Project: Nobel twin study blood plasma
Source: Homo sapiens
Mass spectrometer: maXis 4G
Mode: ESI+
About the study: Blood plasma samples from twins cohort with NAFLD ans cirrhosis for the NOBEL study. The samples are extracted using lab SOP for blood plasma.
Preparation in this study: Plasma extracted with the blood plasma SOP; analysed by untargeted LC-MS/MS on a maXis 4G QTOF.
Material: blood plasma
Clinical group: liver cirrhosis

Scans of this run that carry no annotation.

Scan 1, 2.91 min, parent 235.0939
peak_mz,Abundance
77.0098,15.0
105.0387,19.4
109.0646,12.6
112.0892,14.6
132.8849,10.3
145.0843,11.9
146.0982,16.2
149.0401,10.3
151.1446,17.4
175.0151,19.8
179.0701,13.8
183.0187,9.5
194.0640,19.4
196.0155,9.9
204.1144,18.2
217.1116,13.0
220.0898,13.4
235.0954,100.0

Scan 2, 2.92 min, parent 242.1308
peak_mz,Abundance
106.0227,5.1
115.0556,11.7
151.0275,13.2
168.0558,100.0
170.0519,24.4
177.9753,5.0
183.0983,5.4
185.9850,10.2
186.0403,5.4
186.0680,37.7
187.0697,4.8
188.0629,12.1
193.0309,4.8
198.1854,14.7
206.0702,5.4
215.0157,7.0
227.0617,6.0
242.1324,81.4

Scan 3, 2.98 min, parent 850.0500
peak_mz,Abundance
164.9199,8.2
202.0192,9.1
228.9168,10.4
233.9520,8.6
248.9128,9.3
299.9306,8.4
349.0624,9.1
372.8511,11.1
543.9827,14.9
598.9663,8.0
602.5652,8.9
760.1826,10.9
792.7453,8.4
806.7928,8.9
808.0002,100.0
809.0001,41.0
809.9982,11.7
850.0496,40.4

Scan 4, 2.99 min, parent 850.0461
peak_mz,Abundance
195.9120,6.8
197.0684,12.1
219.0340,7.7
228.9138,8.2
271.9760,9.4
287.1492,8.9
291.0381,6.8
292.0999,7.3
298.0492,8.7
319.9319,7.9
423.1332,7.9
488.9901,7.7
584.0765,7.2
730.4904,8.2
808.0042,100.0
809.0078,14.3
843.7648,8.0
850.0452,37.9

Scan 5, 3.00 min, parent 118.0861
peak_mz,Abundance
81.0314,6.2
118.0858,100.0

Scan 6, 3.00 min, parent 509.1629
peak_mz,Abundance
84.0814,23.5
198.0820,19.6
226.9810,15.2
233.0687,18.6
234.9579,15.2
255.1088,20.1
266.8859,20.1
300.0831,23.5
301.0913,19.1
333.1284,100.0
334.0201,20.1
334.1625,20.1
359.0108,25.0
451.9417,16.2
489.2640,22.1
498.4981,40.2
501.0446,19.6
509.1658,25.0

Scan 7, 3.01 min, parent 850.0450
peak_mz,Abundance
193.0143,5.9
216.9580,7.2
234.9661,11.7
317.0020,5.8
344.9583,6.1
348.9850,6.1
436.9489,5.9
448.8856,6.2
465.8052,6.9
547.5217,6.4
774.0897,8.4
796.1874,6.1
807.8193,7.8
808.0078,100.0
808.9444,7.3
809.0278,16.1
848.0294,6.9
850.0390,27.2

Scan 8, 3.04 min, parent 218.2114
peak_mz,Abundance
80.8739,7.5
88.0746,5.0
115.0533,4.8
124.0503,5.7
132.9566,6.8
141.0014,6.1
143.0103,5.4
154.0017,7.9
158.1171,9.7
163.9747,4.5
166.9472,4.8
169.9876,6.8
195.0039,6.8
200.2075,6.3
211.1613,9.3
214.9317,7.2
218.2128,100.0

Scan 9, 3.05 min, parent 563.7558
peak_mz,Abundance
86.0971,42.2
95.0596,42.2
110.0707,86.8
152.0805,63.7
275.0400,39.7
286.0952,39.7
312.9937,40.5
328.1117,42.2
473.1674,41.3
482.7242,64.5
483.7413,52.1
503.7409,88.4
504.2328,100.0
504.7379,69.4
519.9988,41.3
545.7440,41.3
546.2432,57.9
563.7523,48.0

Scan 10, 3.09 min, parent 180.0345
peak_mz,Abundance
105.0322,13.6
119.0305,5.3
137.0173,10.5
140.9484,26.3
151.0275,17.1
162.0529,12.7
165.0142,93.0
180.0361,100.0

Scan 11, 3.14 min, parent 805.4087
peak_mz,Abundance
132.0863,11.1
159.0903,50.9
160.0932,12.6
170.0595,10.8
201.1210,14.8
216.1022,18.6
246.1109,26.5
274.1170,10.3
299.1025,11.6
300.1115,14.3
312.1349,11.0
316.1280,38.5
341.1854,12.9
385.1513,12.9
403.1685,18.8
674.3177,16.2
675.3152,14.3
805.4085,100.0

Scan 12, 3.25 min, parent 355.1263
peak_mz,Abundance
113.1316,8.5
120.0067,9.2
130.9641,8.5
131.0859,14.0
135.1152,9.2
172.0283,10.4
183.0681,8.5
204.0344,8.2
253.0551,8.5
260.1314,8.2
261.1743,8.2
267.1192,9.4
323.0988,71.2
324.1080,22.0
347.1479,9.9
353.1388,9.7
353.1935,23.0
355.1284,100.0

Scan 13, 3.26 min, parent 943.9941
peak_mz,Abundance
110.0705,8.1
140.0371,8.1
175.0438,9.0
180.0422,9.0
226.0932,10.2
426.0757,10.9
478.9371,8.1
481.0169,9.3
506.9152,10.5
519.0683,8.8
539.9991,8.8
587.0665,8.6
700.1088,10.2
700.7973,9.3
725.5762,10.2
732.1122,8.6
773.9722,8.3
943.9854,100.0

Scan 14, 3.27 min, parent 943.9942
peak_mz,Abundance
115.0369,6.3
175.0279,8.6
178.0600,8.8
182.1266,7.0
203.0954,11.4
292.1037,6.5
312.7903,7.6
333.1716,6.5
354.9540,6.5
368.9900,7.8
419.0087,7.2
558.8176,8.6
668.1008,6.3
689.3911,6.8
689.6906,6.5
702.9873,9.0
727.4943,6.5
943.9902,100.0

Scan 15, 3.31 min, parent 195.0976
peak_mz,Abundance
97.0077,18.5
101.9480,12.8
113.0930,14.2
113.9633,16.1
119.0633,17.5
125.9698,18.9
131.0212,15.6
133.0832,30.3
134.0891,10.0
135.0440,33.2
138.0629,15.6
153.1292,15.2
154.8832,10.9
155.0324,10.4
177.1250,12.8
178.1217,21.8
183.0660,28.0
195.0983,100.0

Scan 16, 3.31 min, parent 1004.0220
peak_mz,Abundance
83.0217,14.9
210.0762,7.7
270.0139,7.5
276.0976,9.4
286.9369,7.9
347.0945,6.9
403.9421,7.3
420.5142,6.9
441.4917,7.1
466.9442,9.6
467.2585,6.7
525.0138,7.1
682.2838,7.1
763.0807,7.5
806.4780,8.1
834.0295,6.9
943.9924,100.0
945.0002,6.9

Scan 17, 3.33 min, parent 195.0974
peak_mz,Abundance
88.9107,57.7
89.0587,61.9
93.0651,52.1
99.0485,53.5
105.0671,39.4
110.9897,49.3
114.9748,50.7
123.0316,47.9
135.0446,74.6
137.0598,43.6
137.0979,53.5
138.0638,100.0
139.0645,33.8
149.1309,64.8
165.0583,78.9
166.0607,83.1
170.9742,40.8
177.0594,63.4

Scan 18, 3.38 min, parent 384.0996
peak_mz,Abundance
83.9402,7.7
130.1210,7.7
142.9469,9.1
150.0893,7.0
152.9915,6.1
188.0667,6.6
210.9387,8.1
221.1377,6.3
237.0542,7.3
239.0523,6.5
253.1439,6.8
265.0645,6.6
269.1378,13.6
319.1627,6.8
340.1083,5.9
362.1683,7.5
374.1451,6.5
384.1021,100.0

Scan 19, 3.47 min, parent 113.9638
peak_mz,Abundance
95.0133,8.6
99.0135,7.8
113.9630,100.0

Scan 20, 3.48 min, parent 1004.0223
peak_mz,Abundance
82.9464,10.6
213.1097,7.4
237.1129,9.7
259.2029,8.1
268.1451,7.4
396.8021,7.4
406.1717,7.2
407.8849,8.3
449.0475,7.2
452.8996,12.2
509.1909,7.7
571.8033,11.1
683.7978,7.9
717.8192,7.4
764.6714,9.3
800.7866,9.3
943.9897,100.0
945.0001,11.3

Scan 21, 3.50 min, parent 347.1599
peak_mz,Abundance
146.0952,7.2
149.0175,3.0
174.0888,9.9
187.1223,3.3
188.1220,5.2
193.0953,3.3
215.1195,76.6
216.1203,11.6
254.1393,3.0
258.0872,3.4
264.0617,4.0
289.7034,3.1
294.0863,2.7
301.1564,4.7
315.1258,6.5
323.9051,3.6
330.1682,2.7
347.1618,100.0

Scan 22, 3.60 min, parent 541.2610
peak_mz,Abundance
149.0951,13.1
163.1109,16.2
178.0912,15.8
225.1644,17.3
243.1721,13.8
265.1930,13.6
271.2036,15.8
281.1893,20.8
299.2037,21.4
329.2147,59.1
330.2137,30.0
347.2204,100.0
348.2234,38.1
365.2273,45.9
366.2326,18.6
498.4950,37.9
507.4963,46.6
519.0013,17.9

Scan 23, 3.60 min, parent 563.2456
peak_mz,Abundance
95.0105,20.1
132.1065,16.4
155.0877,20.9
161.0986,23.4
164.9234,16.8
173.0748,23.4
199.0163,16.8
203.0020,18.0
267.1669,18.4
296.0895,16.0
387.2137,61.1
388.2220,26.2
412.0613,17.6
414.1194,29.9
433.1295,16.0
461.0502,20.5
558.3486,20.1
563.2485,100.0

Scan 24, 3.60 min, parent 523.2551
peak_mz,Abundance
148.0603,14.9
149.1316,20.4
168.1373,16.7
171.0826,18.2
175.0235,15.3
203.0709,26.2
217.9026,16.0
226.1732,16.4
243.1803,15.6
329.2107,41.8
344.0958,14.9
346.2225,26.2
347.2242,100.0
348.2251,42.9
432.9739,19.3
452.0111,17.8
498.4935,49.5
507.4858,73.4

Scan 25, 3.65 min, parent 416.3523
peak_mz,Abundance
177.0321,3.9
205.9914,4.5
215.0859,4.0
223.1448,3.7
224.0660,3.4
228.9117,3.0
253.1926,3.2
255.1165,3.1
283.8779,3.7
299.1412,14.5
300.1492,4.4
324.9847,4.0
358.0398,3.2
359.8097,3.7
391.0007,4.4
402.1410,4.6
410.9929,3.4
416.3511,100.0

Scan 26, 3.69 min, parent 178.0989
peak_mz,Abundance
83.0832,16.7
84.0708,8.0
84.0887,15.1
97.9689,11.2
125.0606,17.5
125.0984,14.7
136.9193,13.1
148.0482,14.3
149.0208,25.9
150.0109,7.2
154.0058,14.3
157.9863,12.4
167.0417,7.2
169.0146,20.7
176.0225,8.8
178.1004,100.0

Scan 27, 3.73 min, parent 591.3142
peak_mz,Abundance
162.0890,22.1
186.1048,16.7
213.0837,15.6
255.2088,15.2
259.9749,19.0
282.1037,15.2
285.1565,16.0
343.1635,100.0
344.1738,56.2
355.1912,15.6
358.1631,16.3
371.2410,16.3
407.9444,14.8
446.0102,16.7
467.2339,20.9
480.2019,20.5
514.7729,15.6
545.0262,19.0

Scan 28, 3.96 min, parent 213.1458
peak_mz,Abundance
84.9586,5.7
113.0648,19.9
119.0877,18.4
125.9861,15.7
126.9987,7.6
131.9327,10.3
135.1115,9.7
144.0008,15.1
149.9397,8.8
153.0914,7.3
160.9624,10.6
162.0068,7.3
165.1257,6.0
172.9563,7.6
190.0042,9.4
205.0031,6.6
205.0389,16.3
213.1466,100.0

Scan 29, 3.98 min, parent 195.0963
peak_mz,Abundance
80.9490,80.3
83.0214,64.7
85.9442,62.7
104.1405,96.1
106.0705,39.2
113.0938,64.7
120.0427,90.2
135.0423,47.1
139.0480,84.3
139.0762,72.6
145.0222,76.4
150.0632,62.7
150.9511,80.3
151.0907,60.8
154.1168,51.0
155.0542,100.0
178.0985,78.4
184.0474,58.8

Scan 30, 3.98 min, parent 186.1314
peak_mz,Abundance
84.9596,66.8
93.0380,14.8
93.0721,24.7
120.0358,15.2
127.0914,11.2
144.9893,15.2
145.1026,25.1
149.0942,17.5
157.0475,20.2
157.9921,15.7
159.9627,16.1
161.1033,19.7
163.1137,100.0
180.0134,13.5
181.1238,48.4
183.0090,13.9

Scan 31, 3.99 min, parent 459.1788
peak_mz,Abundance
142.9400,100.0
145.1517,15.4
168.0932,22.5
195.0241,16.2
229.1874,14.2
231.0820,15.0
245.1506,14.6
266.1043,18.6
270.2317,20.6
295.1333,19.0
311.1447,20.9
332.0625,17.0
332.1772,14.2
335.9688,15.4
337.1162,14.6
387.0619,17.4
443.1830,15.4
457.2551,16.2

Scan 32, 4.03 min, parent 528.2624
peak_mz,Abundance
133.0996,2.3
151.0755,3.7
151.1141,3.2
169.0886,3.6
197.0801,100.0
198.0842,9.8
199.0909,3.5
202.1686,2.2
209.0822,4.4
309.2596,5.9
335.1834,14.5
336.2014,2.4
355.2652,6.7
407.2358,3.3
414.2964,2.8
430.3000,2.7
453.2348,2.3
528.2666,17.2

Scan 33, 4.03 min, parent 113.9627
peak_mz,Abundance
100.9284,7.2
113.9645,100.0

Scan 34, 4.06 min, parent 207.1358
peak_mz,Abundance
85.9615,5.8
107.0896,12.6
128.0475,9.8
131.0678,7.9
135.0432,10.7
137.0401,14.3
143.9939,4.9
148.0509,7.0
149.9386,15.0
157.0159,4.9
159.0787,6.5
184.0592,8.9
185.1048,5.4
190.0893,10.3
199.0598,6.3
204.0530,4.4
205.0514,6.8
207.1395,100.0

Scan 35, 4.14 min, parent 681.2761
peak_mz,Abundance
203.0521,6.7
212.1313,9.5
213.1037,9.0
225.1042,9.3
227.1177,7.3
230.1259,6.4
257.1291,6.0
272.1464,7.7
284.1154,8.5
299.1381,100.0
300.1390,14.8
352.1452,6.0
369.1479,11.8
411.1552,6.9
429.1669,35.1
430.1742,17.1
649.2352,13.0
681.2782,11.0

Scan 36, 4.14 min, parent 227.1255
peak_mz,Abundance
82.9425,9.1
101.0594,7.2
125.0987,10.4
146.9574,6.4
150.1063,4.8
152.0059,10.1
163.9422,6.4
166.0331,14.4
184.9833,8.3
188.9573,3.2
192.0075,17.1
193.1189,7.5
202.0428,6.4
225.0445,7.2
227.1263,100.0

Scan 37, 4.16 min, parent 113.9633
peak_mz,Abundance
113.0597,46.8
113.9638,100.0
114.0597,49.4
114.0915,43.0

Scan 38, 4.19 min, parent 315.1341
peak_mz,Abundance
185.0186,16.4
197.0850,31.2
210.0869,25.9
212.1043,23.5
213.1133,23.8
227.1173,51.2
240.1301,17.0
241.1004,66.7
241.1324,17.6
255.1136,70.2
275.9579,16.7
283.1099,100.0
284.1129,17.0
287.1417,20.5
297.1262,34.8
299.1368,57.7
313.1423,16.7
313.1738,19.9

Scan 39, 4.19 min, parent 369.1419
peak_mz,Abundance
84.0809,4.1
115.0418,5.8
163.8933,4.5
183.0590,4.6
195.1215,5.1
201.1190,7.6
246.9731,5.0
253.1316,4.9
255.1735,5.1
291.2296,6.7
313.0548,4.2
337.0743,11.1
337.1163,100.0
337.1729,4.6
338.1193,22.0
354.2530,4.2
367.1742,8.1
369.1436,86.4

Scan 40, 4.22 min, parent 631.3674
peak_mz,Abundance
145.0993,17.1
161.1328,16.7
215.1230,16.7
225.1651,16.7
227.1130,25.1
237.1093,16.0
253.1924,31.9
295.2457,17.5
313.1295,18.2
383.2971,38.8
384.2990,17.9
401.3010,100.0
402.3063,38.4
419.3221,89.0
420.3224,31.6
438.3322,23.2
577.3444,36.1
599.6861,17.1

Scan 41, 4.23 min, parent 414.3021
peak_mz,Abundance
120.0881,15.1
131.9708,11.0
156.0650,17.9
178.1351,10.7
182.0640,17.5
201.1625,10.7
215.1812,13.7
216.9532,11.0
229.1903,11.0
243.1719,21.0
253.1568,13.1
263.1348,11.0
272.0897,15.1
291.1868,13.4
311.2343,12.4
345.1924,12.4
397.2696,16.5
414.3002,100.0

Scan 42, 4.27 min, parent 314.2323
peak_mz,Abundance
85.0285,66.7
157.9592,5.8
167.0677,4.9
167.1444,5.6
205.0804,5.8
217.1232,7.6
222.9478,6.1
230.1452,11.7
234.0493,5.3
254.1437,6.2
259.1206,5.0
269.1271,6.1
289.1217,5.0
291.1077,5.9
297.1203,14.0
299.1414,7.1
312.2206,9.1
314.2339,100.0

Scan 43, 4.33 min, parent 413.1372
peak_mz,Abundance
76.0407,4.5
81.0693,5.6
107.0842,5.2
131.0862,4.7
142.9375,100.0
147.1159,4.7
163.1494,5.1
185.1289,9.0
199.0773,4.6
199.1537,5.1
214.1658,5.1
218.1683,5.4
253.1865,6.2
254.2045,6.9
319.2411,6.3
337.2558,8.1
352.1640,5.2
413.1370,13.4

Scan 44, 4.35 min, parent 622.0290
peak_mz,Abundance
197.0166,3.2
227.9226,4.5
231.9097,3.5
245.9341,8.3
249.9333,4.5
267.9398,4.9
269.9356,4.5
290.9454,4.4
311.9431,3.4
337.2707,3.4
351.9587,8.5
373.9663,3.2
393.9744,3.8
455.9930,5.2
475.9910,3.1
540.0057,13.5
558.0220,6.4
622.0260,100.0

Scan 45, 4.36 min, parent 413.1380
peak_mz,Abundance
93.0713,14.0
116.0646,18.6
123.0781,13.3
133.0960,14.7
142.9392,100.0
200.9481,16.5
235.1315,11.6
251.1853,27.4
252.1104,17.5
253.1620,13.0
313.0431,12.6
351.0063,11.9
351.9687,13.0
353.0031,16.1
370.1157,16.1
377.1323,12.6
411.1549,14.0
413.1348,14.0

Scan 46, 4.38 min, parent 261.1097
peak_mz,Abundance
118.9417,8.9
149.0058,13.4
185.0120,13.1
190.9497,4.2
191.0212,8.7
191.1031,9.8
192.8982,11.7
194.9942,10.3
197.0053,7.3
198.2327,8.1
200.9857,9.2
211.0395,8.4
217.9497,3.9
219.1327,6.4
221.9062,11.5
236.9860,7.0
261.1100,100.0

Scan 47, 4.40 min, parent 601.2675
peak_mz,Abundance
180.0814,16.7
184.0749,19.4
195.1026,21.1
230.1409,22.5
297.1292,30.4
299.1350,25.1
300.1401,43.2
330.9228,17.6
347.1889,18.9
406.2505,18.9
410.2422,20.7
429.2570,17.6
478.2337,18.9
510.2195,25.1
579.4779,18.9
583.2715,26.9
599.2577,17.2
601.2714,100.0

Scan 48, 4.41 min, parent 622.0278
peak_mz,Abundance
145.0996,3.5
186.9648,3.1
199.1477,3.3
201.1611,3.1
210.9204,3.1
227.1426,4.2
227.9295,3.7
245.9357,3.9
269.9384,6.3
309.2558,13.5
337.2565,3.2
355.2628,5.9
448.3067,33.5
449.3120,16.1
477.9897,5.2
539.9999,6.3
558.0187,5.5
622.0297,100.0

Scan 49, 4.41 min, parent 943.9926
peak_mz,Abundance
80.9477,8.5
136.0804,8.1
179.1476,7.4
251.1609,9.0
319.2328,9.0
349.0644,9.4
440.9425,8.3
448.6539,9.4
450.0255,8.3
478.2802,8.3
478.9984,9.4
553.1395,9.9
704.9691,8.1
733.1636,10.3
734.8643,11.5
788.8638,8.3
813.4862,9.0
943.9874,100.0

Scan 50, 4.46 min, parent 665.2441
peak_mz,Abundance
162.0988,17.1
175.0376,15.0
177.1008,18.1
182.0943,18.5
188.0698,68.7
217.0574,17.1
269.0916,26.8
287.1389,26.1
288.9197,20.6
315.0880,32.8
315.1366,73.9
316.1388,20.9
332.8673,15.3
333.1033,100.0
334.1140,26.8
402.1468,17.1
513.2026,28.6
593.2162,15.3

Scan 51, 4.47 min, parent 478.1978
peak_mz,Abundance
93.0697,19.5
110.0558,22.1
124.0107,18.1
233.0465,17.7
236.1046,16.4
245.1574,18.6
251.1193,26.1
284.1075,15.9
286.0636,16.4
314.1511,16.8
331.1583,15.5
377.0625,17.7
391.1867,18.1
404.0274,16.4
406.1982,20.8
448.1857,16.4
459.2549,15.5
478.1968,100.0

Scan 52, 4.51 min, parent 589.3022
peak_mz,Abundance
184.0733,91.4
217.1049,21.4
285.1222,29.1
299.1385,38.6
304.1379,21.8
333.1802,47.3
346.1890,47.7
348.2004,30.0
349.2098,19.1
405.6984,22.7
406.2137,27.3
411.2170,22.3
464.2130,79.5
465.2250,40.5
466.2320,49.1
482.2860,21.4
541.6733,21.4
589.2949,100.0

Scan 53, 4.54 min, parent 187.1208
peak_mz,Abundance
84.9573,7.6
93.0358,8.2
98.9703,10.9
109.0990,12.8
115.9588,18.2
125.9872,9.0
127.0939,21.5
130.0692,10.6
136.1230,11.1
140.0033,7.6
143.0558,10.3
147.0018,9.5
147.9665,8.2
150.0607,8.7
163.0007,15.2
163.1148,12.8
163.9415,12.2
187.1227,100.0

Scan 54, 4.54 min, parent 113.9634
peak_mz,Abundance
90.9459,11.7
113.9650,100.0

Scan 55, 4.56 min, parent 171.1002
peak_mz,Abundance
100.9897,30.0
106.0198,20.8
110.9746,13.6
125.0298,23.2
132.0053,14.8
147.9414,4.8
148.0056,8.0
152.0800,12.0
156.9809,17.2
163.0839,17.6
166.0132,7.2
171.1009,100.0

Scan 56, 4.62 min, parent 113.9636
peak_mz,Abundance
90.9475,11.0
113.9644,100.0

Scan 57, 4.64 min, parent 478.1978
peak_mz,Abundance
126.0203,24.8
194.9024,13.2
224.1159,13.8
289.0634,15.4
298.1249,18.7
314.1361,19.3
318.1585,24.8
335.0323,14.1
346.1508,20.9
372.1838,13.8
377.1721,14.1
378.2245,13.8
383.1400,14.8
436.7927,13.5
450.2063,48.2
458.1899,14.1
460.1925,17.4
478.1990,100.0

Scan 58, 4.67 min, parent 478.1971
peak_mz,Abundance
152.0656,16.7
189.1076,20.8
236.0874,14.8
236.8871,15.5
297.1242,39.8
301.0941,17.4
317.1278,19.3
328.1458,21.2
338.2159,17.4
390.1843,29.9
391.1828,29.2
392.2320,15.1
399.0350,15.1
426.3052,18.6
445.1799,17.4
450.2080,33.7
459.1218,18.2
478.2031,100.0

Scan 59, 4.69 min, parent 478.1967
peak_mz,Abundance
152.0746,12.6
165.1639,15.0
236.1282,12.9
238.1064,12.3
292.9046,11.7
297.1231,24.9
318.1564,12.6
331.1517,15.5
332.1629,15.8
362.1494,15.8
373.1483,14.7
391.1802,21.1
417.6607,13.5
422.2050,12.0
450.1987,14.1
456.1226,19.4
461.3453,12.9
478.1962,100.0

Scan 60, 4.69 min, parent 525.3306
peak_mz,Abundance
113.9663,9.4
124.9997,18.1
145.0534,8.3
147.0791,6.8
175.1124,7.0
184.0736,100.0
199.1489,9.8
239.1834,6.8
264.9846,8.1
283.0515,8.7
339.2737,17.1
351.1835,8.7
355.0527,7.9
462.2307,8.1
506.3494,7.5
507.7333,7.7
521.6502,8.3
525.3371,48.0
